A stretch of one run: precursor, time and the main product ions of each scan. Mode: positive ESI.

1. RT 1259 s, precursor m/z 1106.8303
1106.1841 | 68; 1106.9652 | 100

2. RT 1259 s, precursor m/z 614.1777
147.0654 | 14; 149.0446 | 18; 149.0620 | 7; 151.0412 | 8; 221.0839 | 32;
222.0838 | 17; 223.0802 | 31; 224.0805 | 6; 239.0938 | 5; 266.9990 | 11;
267.9981 | 9; 268.9956 | 27; 269.9948 | 8; 270.9930 | 5; 281.0500 | 13;
282.0508 | 11; 283.0475 | 28; 284.0476 | 10; 285.0092 | 10; 285.0448 | 8;
286.0096 | 6; 287.0057 | 19; 288.0056 | 5; 289.0046 | 6; 301.0587 | 11;
328.9639 | 6; 355.0693 | 20; 356.0697 | 26; 357.0670 | 100; 358.0674 | 45;
359.0647 | 62; 402.9814 | 14; 403.9806 | 11; 404.9794 | 18; 417.0349 | 7;
419.0322 | 8

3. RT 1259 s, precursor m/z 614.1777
223.0385 | 4; 283.0204 | 6; 355.0703 | 19; 356.0775 | 25; 357.0750 | 100;
358.0563 | 46; 359.0593 | 69; 373.1645 | 5; 581.2043 | 11; 597.2421 | 6

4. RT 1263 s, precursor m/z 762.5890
183.9639 | 100; 184.9460 | 25; 185.9613 | 9; 500.3734 | 4; 502.3969 | 5;
744.7326 | 6

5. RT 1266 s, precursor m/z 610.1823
147.0654 | 8; 149.0445 | 9; 221.0840 | 33; 239.0944 | 6; 266.9986 | 18;
281.0504 | 22; 285.0089 | 13; 299.0610 | 9; 355.0692 | 100; 400.9839 | 15;
415.0356 | 9

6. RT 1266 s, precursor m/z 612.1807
147.0652 | 15; 149.0444 | 17; 221.0837 | 48; 222.0842 | 12; 223.0800 | 20;
239.0942 | 6; 266.9982 | 25; 267.9986 | 10; 268.9951 | 20; 281.0502 | 25;
282.0507 | 13; 283.0474 | 19; 285.0089 | 19; 286.0093 | 8; 287.0061 | 13;
299.0606 | 10; 301.0584 | 8; 328.9627 | 5; 355.0690 | 64; 356.0695 | 38;
357.0666 | 100; 400.9831 | 8; 401.9843 | 8; 402.9817 | 27; 417.0340 | 13

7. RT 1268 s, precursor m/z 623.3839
399.1345 | 6; 455.1968 | 35; 511.2592 | 100; 567.3218 | 19

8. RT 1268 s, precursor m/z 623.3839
511.2806 | 12; 567.3050 | 100; 606.5733 | 12

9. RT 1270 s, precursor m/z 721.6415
184.0573 | 14; 352.3271 | 5; 380.3857 | 100; 381.3422 | 11; 398.3852 | 6;
439.4573 | 22; 566.6207 | 7; 662.6448 | 5

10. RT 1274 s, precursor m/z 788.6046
184.0353 | 100; 185.0289 | 31; 186.0505 | 11; 564.4493 | 8; 663.6694 | 5;
770.8924 | 8

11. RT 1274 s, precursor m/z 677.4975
150.9713 | 100; 658.6233 | 6; 659.7086 | 11

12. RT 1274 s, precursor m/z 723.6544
381.4559 | 100; 382.4480 | 7; 398.4579 | 5; 399.4780 | 6; 663.8561 | 6

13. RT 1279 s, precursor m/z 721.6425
380.3000 | 100; 381.2827 | 21; 398.3184 | 6; 439.4000 | 22; 440.4127 | 5

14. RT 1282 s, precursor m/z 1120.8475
143.0700 | 1; 1120.8448 | 100

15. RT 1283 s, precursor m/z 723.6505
116.0702 | 15; 117.0735 | 3; 265.2517 | 3; 266.2557 | 2; 380.3153 | 42;
381.3183 | 53; 382.3212 | 11; 399.3290 | 2; 439.3888 | 9; 440.3920 | 14;
441.3943 | 3; 723.6501 | 100

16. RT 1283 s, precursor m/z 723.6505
380.4316 | 85; 381.3851 | 100; 382.3882 | 12; 398.4207 | 5; 399.4073 | 7;
439.4974 | 15; 440.4771 | 24; 663.7393 | 7

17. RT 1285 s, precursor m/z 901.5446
605.2781 | 61; 623.3105 | 36; 873.6619 | 19; 883.5409 | 100

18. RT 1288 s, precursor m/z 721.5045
116.0701 | 21; 184.0729 | 30; 366.2975 | 5; 380.3148 | 100; 439.3884 | 22;
566.5206 | 5

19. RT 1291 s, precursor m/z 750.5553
184.0484 | 11; 364.2585 | 5; 470.4927 | 5; 480.3617 | 5; 486.4997 | 17;
488.5516 | 8; 494.6684 | 5; 498.4197 | 34; 500.5022 | 18; 607.5056 | 6;
663.4973 | 100; 732.8480 | 22

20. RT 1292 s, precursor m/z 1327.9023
439.2294 | 4; 440.2883 | 5; 495.2655 | 22; 496.2189 | 18; 497.2827 | 12;
551.4374 | 17; 552.3138 | 25; 553.2742 | 10; 607.4287 | 20; 608.4410 | 33;
609.4344 | 14; 663.4314 | 43; 664.5347 | 100; 665.5228 | 43

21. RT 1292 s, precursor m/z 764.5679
102.1272 | 15; 184.0728 | 100; 185.0764 | 22; 186.0771 | 10

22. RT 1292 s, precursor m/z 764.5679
183.9977 | 100; 184.9867 | 27; 186.0401 | 16; 500.4348 | 15; 511.3750 | 4;
609.6746 | 17; 623.4627 | 4; 746.1193 | 7; 746.7781 | 6

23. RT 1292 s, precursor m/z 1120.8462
1120.1570 | 22; 1120.9548 | 100

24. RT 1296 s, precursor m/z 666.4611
278.2466 | 4; 440.2036 | 8; 441.2093 | 14; 442.2108 | 8; 496.2710 | 32;
497.2706 | 100; 498.2736 | 95; 552.3309 | 8; 553.3341 | 53; 554.3362 | 91;
609.3948 | 8; 610.3985 | 29; 648.5870 | 9

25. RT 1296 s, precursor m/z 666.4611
553.3461 | 8; 554.3640 | 13; 609.5783 | 41; 610.4195 | 100; 611.0840 | 4;
648.6323 | 14

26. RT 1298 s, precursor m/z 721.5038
116.0700 | 16; 131.8614 | 7; 177.1637 | 6; 184.0727 | 81; 231.0764 | 7;
232.9314 | 7; 380.3148 | 100; 392.9517 | 7; 439.1659 | 7; 439.3896 | 20;
495.2416 | 18; 551.3062 | 13; 552.3078 | 13; 566.5284 | 12

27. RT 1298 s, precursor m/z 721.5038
184.0198 | 14; 322.2888 | 6; 347.2606 | 5; 380.3802 | 89; 381.3488 | 23;
409.3980 | 7; 439.4377 | 13; 440.2852 | 6; 486.5448 | 7; 488.4681 | 5;
565.5875 | 9; 566.5301 | 100; 567.2609 | 5; 580.6763 | 28; 662.7151 | 7;
702.7388 | 13; 703.7224 | 29; 704.3816 | 5

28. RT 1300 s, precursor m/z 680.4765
365.3643 | 4; 379.3316 | 13; 380.3513 | 15; 397.4464 | 7; 398.3410 | 9;
644.6703 | 4; 661.6441 | 14; 662.6462 | 100; 663.5156 | 6

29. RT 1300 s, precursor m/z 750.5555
184.1064 | 5; 468.3972 | 6; 482.4777 | 5; 486.4848 | 6; 498.5290 | 10;
500.5200 | 8; 581.7906 | 7; 609.6989 | 7; 625.6433 | 4; 663.4424 | 100;
664.3951 | 4; 674.8096 | 6; 692.7607 | 9; 714.5999 | 10; 718.8915 | 5;
731.8191 | 5; 732.8257 | 41

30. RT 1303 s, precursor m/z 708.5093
366.2995 | 12; 439.2049 | 4; 495.2646 | 70; 551.3272 | 100; 607.3900 | 56;
663.4514 | 11

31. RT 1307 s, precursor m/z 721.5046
184.0484 | 14; 380.3486 | 70; 381.3349 | 5; 437.4981 | 4; 439.4006 | 20;
472.5673 | 5; 552.6802 | 5; 565.7248 | 44; 566.5973 | 100; 579.9879 | 19;
580.6204 | 50; 581.4722 | 11; 619.5262 | 7; 653.5031 | 11; 662.8835 | 5;
665.3958 | 7; 666.8720 | 6; 684.9078 | 6; 685.7274 | 5; 702.7518 | 29;
703.6619 | 74; 704.6906 | 5

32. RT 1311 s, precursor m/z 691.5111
150.0771 | 5; 151.0611 | 37; 164.0926 | 100; 165.0967 | 11

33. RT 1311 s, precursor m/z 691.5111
151.0237 | 13; 164.0368 | 100; 165.0230 | 10; 523.4806 | 6; 673.6093 | 4

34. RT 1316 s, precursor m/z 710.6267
486.4702 | 15; 488.4487 | 100; 489.4608 | 7; 691.8528 | 5; 692.6872 | 20

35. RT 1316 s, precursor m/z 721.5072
109.1012 | 5; 116.0701 | 19; 137.1322 | 4; 184.0728 | 79; 185.0772 | 8;
324.2528 | 15; 352.2831 | 12; 380.3149 | 100; 398.3267 | 5; 439.3884 | 26;
580.5372 | 63; 710.6072 | 4

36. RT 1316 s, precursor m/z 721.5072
183.9922 | 4; 380.3098 | 9; 439.4058 | 5; 579.6075 | 24; 580.5618 | 100;
702.6397 | 6; 703.6913 | 14

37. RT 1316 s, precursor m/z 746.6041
184.0030 | 100; 584.6161 | 6; 591.5884 | 59; 605.6115 | 12; 648.6666 | 5;
728.6568 | 19

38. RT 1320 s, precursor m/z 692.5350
164.0926 | 19; 165.0967 | 5; 692.5356 | 100

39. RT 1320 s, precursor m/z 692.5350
164.0081 | 100; 165.0095 | 33; 674.6386 | 11

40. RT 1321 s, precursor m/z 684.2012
147.0653 | 13; 149.0445 | 16; 207.0319 | 13; 221.0839 | 40; 223.0630 | 6;
225.0424 | 15; 239.0943 | 7; 266.9984 | 11; 281.0503 | 17; 285.0088 | 9;
299.0609 | 6; 341.0169 | 100; 355.0692 | 54; 359.0274 | 39; 400.9836 | 14;
429.0875 | 33; 475.0020 | 6

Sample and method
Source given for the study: soil microbial community
MS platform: LTQ Orbitrap Velos Pro
Study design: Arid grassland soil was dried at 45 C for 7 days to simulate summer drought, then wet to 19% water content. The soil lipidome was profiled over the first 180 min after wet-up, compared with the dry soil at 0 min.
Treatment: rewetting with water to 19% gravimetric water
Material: arid grassland soil
Time: 30 min after wet-up
Method: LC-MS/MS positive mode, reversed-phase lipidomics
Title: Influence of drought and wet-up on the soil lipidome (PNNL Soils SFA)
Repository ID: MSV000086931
